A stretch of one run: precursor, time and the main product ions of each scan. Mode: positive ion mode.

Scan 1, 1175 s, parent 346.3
productMz = { 302.0, 212.2, 133.0, 105.0 };
i = { 0.174, 1.000, 0.150, 0.065 };

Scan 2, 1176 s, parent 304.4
productMz = { 212.3, 186.3, 184.3, 136.0, 119.0, 114.9, 90.9 };
i = { 0.643, 0.090, 0.854, 1.000, 0.562, 0.085, 0.403 };

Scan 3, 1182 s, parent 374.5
productMz = { 282.4, 255.3, 254.3 };
i = { 0.218, 1.000, 0.124 };

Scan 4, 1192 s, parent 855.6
productMz = { 837.7, 836.2, 811.7, 795.7, 769.7, 767.7, 751.6, 749.7, 725.6, 707.7, 647.6, 551.6, 533.6, 491.6 };
i = { 0.048, 0.040, 1.000, 0.195, 0.111, 0.745, 0.175, 0.050, 0.099, 0.404, 0.064, 0.901, 0.161, 0.169 };

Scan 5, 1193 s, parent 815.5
productMz = { 797.6, 771.6, 755.6, 753.9, 737.5, 727.6, 711.6, 701.6, 697.1, 693.7, 683.5, 649.7, 613.4, 493.3, 451.5, 433.4, 415.6, 397.4, 393.4, 379.4 };
i = { 0.224, 1.000, 0.451, 0.048, 0.295, 0.202, 0.280, 0.120, 0.043, 0.117, 0.047, 0.047, 0.043, 0.090, 0.115, 0.212, 0.108, 0.054, 0.040, 0.060 };

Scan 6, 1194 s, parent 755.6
productMz = { 737.5, 711.6, 669.6, 667.6, 451.5, 433.5 };
i = { 0.048, 1.000, 0.044, 0.375, 0.065, 0.158 };

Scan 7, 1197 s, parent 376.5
productMz = { 358.5, 332.4, 284.4, 268.4, 266.2, 256.2, 240.3, 211.3, 118.9 };
i = { 0.149, 0.155, 1.000, 0.761, 0.082, 0.143, 0.226, 0.080, 0.073 };

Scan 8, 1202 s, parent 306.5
productMz = { 214.2, 213.3, 212.3, 91.8, 90.9 };
i = { 0.950, 1.000, 0.255, 0.135, 0.107 };

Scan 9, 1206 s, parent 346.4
productMz = { 302.1, 258.1, 214.4, 212.3, 211.2, 133.0 };
i = { 1.000, 0.172, 0.749, 0.070, 0.106, 0.780 };

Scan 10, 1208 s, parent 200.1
productMz = { 200.1, 182.1, 172.0, 157.9, 131.9 };
i = { 0.071, 0.297, 0.432, 1.000, 0.074 };

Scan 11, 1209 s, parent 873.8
productMz = { 855.6, 829.6, 811.7, 785.6, 767.7, 569.6, 551.6, 536.6 };
i = { 0.664, 0.448, 0.418, 0.215, 0.220, 1.000, 0.517, 0.051 };

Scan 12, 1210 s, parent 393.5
productMz = { 393.3, 359.2, 335.4, 290.3, 126.0 };
i = { 0.164, 0.048, 1.000, 0.920, 0.128 };

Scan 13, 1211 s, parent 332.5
productMz = { 240.3, 214.3, 212.2, 164.1, 136.1, 133.1, 119.0, 117.0 };
i = { 0.166, 0.069, 1.000, 0.608, 0.045, 0.057, 0.833, 0.080 };

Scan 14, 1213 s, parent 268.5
productMz = { 268.3, 250.3, 241.2, 240.3, 227.1, 213.4, 212.1, 211.2, 193.2, 151.1, 137.1, 126.8, 124.9, 124.1, 122.9, 111.0, 110.0, 109.0, 97.0, 96.3, 94.9, 84.9, 82.7, 80.9 };
i = { 0.313, 0.359, 0.044, 0.131, 0.184, 0.051, 0.178, 0.597, 0.087, 0.062, 0.146, 0.042, 0.070, 0.063, 0.546, 0.173, 0.042, 1.000, 0.237, 0.153, 0.796, 0.063, 0.121, 0.409 };

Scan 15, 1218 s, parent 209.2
productMz = { 209.1, 194.2, 193.1, 191.2, 181.2, 167.0, 153.1, 151.0, 149.0, 137.1, 135.1, 125.1, 121.0, 111.0, 106.9 };
i = { 0.163, 0.105, 1.000, 0.062, 0.062, 0.068, 0.221, 0.128, 0.098, 0.066, 0.211, 0.116, 0.045, 0.042, 0.051 };

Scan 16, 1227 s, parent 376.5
productMz = { 242.3, 240.3, 135.0, 117.0 };
i = { 0.389, 1.000, 0.247, 0.045 };

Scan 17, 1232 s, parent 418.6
productMz = { 410.5, 409.6, 404.5, 396.1, 383.3, 382.2, 378.4, 376.9, 375.1, 362.4, 361.3, 360.4, 359.7, 358.3, 357.3, 347.6, 342.5, 330.4, 328.6, 321.8, 312.3, 310.6, 303.1, 300.9, 289.5, 285.4, 283.4, 279.4, 275.2, 245.0, 233.1, 219.4, 199.1, 175.2, 141.0, 139.1 };
i = { 0.088, 0.251, 0.224, 0.471, 0.498, 0.062, 0.097, 0.236, 0.342, 0.163, 0.420, 0.168, 1.000, 0.073, 0.113, 0.107, 0.067, 0.072, 0.194, 0.190, 0.366, 0.077, 0.178, 0.219, 0.790, 0.406, 0.057, 0.199, 0.067, 0.062, 0.062, 0.113, 0.082, 0.082, 0.164, 0.093 };

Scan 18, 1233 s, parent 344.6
productMz = { 326.6, 301.5, 300.3, 282.6, 255.2, 241.4, 119.9, 102.0 };
i = { 0.050, 0.076, 1.000, 0.048, 0.049, 0.103, 0.782, 0.285 };

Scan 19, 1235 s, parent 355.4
productMz = { 339.3, 337.3, 327.4, 324.5, 311.4, 309.3, 299.1, 297.2, 296.4, 295.4, 284.7, 270.6, 269.2, 268.3, 267.0, 255.1, 242.9, 232.2, 227.2, 211.1, 185.2 };
i = { 0.040, 0.201, 0.042, 0.049, 0.131, 0.063, 0.073, 0.065, 0.386, 0.158, 0.053, 0.050, 0.116, 0.173, 1.000, 0.062, 0.111, 0.061, 0.058, 0.152, 0.318 };

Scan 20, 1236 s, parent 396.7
productMz = { 396.7, 387.2, 379.5, 378.4, 373.2, 369.4, 366.4, 361.2, 351.3, 341.2, 340.3, 339.1, 337.4, 334.4, 331.7, 316.3, 309.5, 295.2, 276.5, 255.0, 233.2, 214.1, 211.1, 169.2, 157.8, 153.1 };
i = { 0.073, 0.155, 1.000, 0.405, 0.239, 0.056, 0.051, 0.088, 0.152, 0.046, 0.157, 0.151, 0.045, 0.048, 0.066, 0.067, 0.128, 0.064, 0.042, 0.077, 0.060, 0.052, 0.074, 0.052, 0.073, 0.073 };

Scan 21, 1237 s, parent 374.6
productMz = { 282.4, 254.4, 240.3, 239.2, 211.2, 164.0, 119.0 };
i = { 0.066, 0.094, 0.046, 1.000, 0.560, 0.101, 0.098 };

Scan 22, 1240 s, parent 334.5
productMz = { 242.4, 241.4, 216.2, 215.3, 214.3, 213.2, 212.2, 137.1, 136.0, 121.0, 119.9, 119.0, 117.9, 117.0 };
i = { 0.044, 0.060, 0.076, 0.122, 0.783, 1.000, 0.224, 0.093, 0.105, 0.165, 0.463, 0.466, 0.088, 0.045 };

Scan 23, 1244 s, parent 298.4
productMz = { 298.4, 187.3, 186.2, 158.2 };
i = { 0.141, 0.044, 1.000, 0.717 };

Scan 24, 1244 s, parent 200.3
productMz = { 200.2, 182.1, 171.1, 158.0, 120.3, 85.0, 82.7, 70.8 };
i = { 1.000, 0.027, 0.067, 0.027, 0.032, 0.275, 0.052, 0.497 };

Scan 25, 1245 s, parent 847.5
productMz = { 840.0, 829.8, 824.3, 804.2, 803.1, 797.5, 795.1, 785.6, 780.0, 778.9, 763.9, 761.8, 748.2, 744.9, 741.3, 731.3, 728.8, 727.1, 721.3, 678.6, 661.3, 656.7, 637.1, 603.8, 567.4, 521.7, 505.8, 417.9, 311.6, 309.1 };
i = { 0.043, 0.311, 1.000, 0.966, 0.224, 0.530, 0.238, 0.723, 0.070, 0.112, 0.161, 0.112, 0.310, 0.070, 0.870, 0.856, 0.130, 0.206, 0.229, 0.156, 0.065, 0.188, 0.048, 0.061, 0.298, 0.093, 0.047, 0.234, 0.129, 0.047 };

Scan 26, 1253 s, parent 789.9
productMz = { 789.8, 782.5, 778.1, 773.2, 772.5, 771.6, 761.3, 751.0, 745.5, 737.0, 733.9, 727.9, 725.1, 721.3, 710.3, 691.3, 678.1, 675.5, 673.9, 665.8, 643.9, 641.4, 628.3, 626.5, 613.5, 587.7, 571.7, 570.7, 565.4, 554.4, 527.3, 523.2, 505.6, 449.4, 447.3, 427.3 };
i = { 1.000, 0.075, 0.098, 0.058, 0.062, 0.146, 0.078, 0.080, 0.140, 0.121, 0.034, 0.090, 0.086, 0.053, 0.059, 0.109, 0.040, 0.063, 0.111, 0.178, 0.040, 0.042, 0.030, 0.033, 0.050, 0.055, 0.184, 0.031, 0.045, 0.030, 0.209, 0.034, 0.116, 0.029, 0.088, 0.040 };

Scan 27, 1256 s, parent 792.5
productMz = { 780.4, 778.5, 775.3, 772.5, 770.7, 762.0, 756.0, 754.6, 750.9, 748.0, 746.0, 732.5, 731.3, 724.2, 710.7, 706.5, 677.3, 676.1, 666.9, 557.3, 547.9, 536.3, 496.5, 383.2, 309.2 };
i = { 0.465, 0.253, 0.532, 0.439, 0.578, 0.296, 0.056, 0.045, 0.205, 0.347, 0.122, 0.087, 0.187, 0.089, 0.932, 1.000, 0.061, 0.275, 0.171, 0.116, 0.110, 0.077, 0.203, 0.171, 0.050 };

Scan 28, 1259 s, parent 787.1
productMz = { 773.4, 771.0, 769.8, 768.7, 750.9, 746.4, 743.6, 742.9, 741.6, 726.5, 725.7, 722.5, 712.9, 703.7, 702.0, 686.6, 683.8, 678.2, 670.9, 661.5, 641.7, 630.6, 621.7, 615.8, 602.6, 569.6, 551.9, 527.5, 525.7, 507.6, 466.4, 453.6, 433.5, 384.4, 243.0, 241.2 };
i = { 0.912, 0.993, 0.989, 1.000, 0.116, 0.330, 0.398, 0.144, 0.169, 0.163, 0.222, 0.244, 0.711, 0.135, 0.173, 0.218, 0.165, 0.379, 0.144, 0.183, 0.101, 0.350, 0.211, 0.435, 0.326, 0.111, 0.163, 0.173, 0.140, 0.168, 0.111, 0.178, 0.154, 0.125, 0.116, 0.126 };

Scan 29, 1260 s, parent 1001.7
productMz = { 1001.9, 973.0, 949.2, 943.9, 916.7, 901.5, 885.4, 884.0, 875.4, 873.1, 858.3, 839.5, 811.6, 784.2, 721.7, 688.0, 677.2, 531.4, 487.5, 421.0, 379.1 };
i = { 0.259, 0.153, 0.953, 0.130, 0.359, 0.682, 0.320, 0.092, 1.000, 0.405, 0.171, 0.176, 0.275, 0.321, 0.153, 0.187, 0.198, 0.115, 0.145, 0.047, 0.191 };

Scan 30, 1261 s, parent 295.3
productMz = { 277.2, 267.3, 249.3, 239.1, 225.1, 221.0, 195.0 };
i = { 0.140, 0.044, 0.103, 0.550, 0.042, 1.000, 0.046 };

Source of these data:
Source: Actaea racemosa
Acquired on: LTQ XL
Material: leaf extract
Study: Analysis of botanicals and botanical supplements by LC-MS/MS-based molecular networking: approaches for annotating plant metabolites and authentication
Accession: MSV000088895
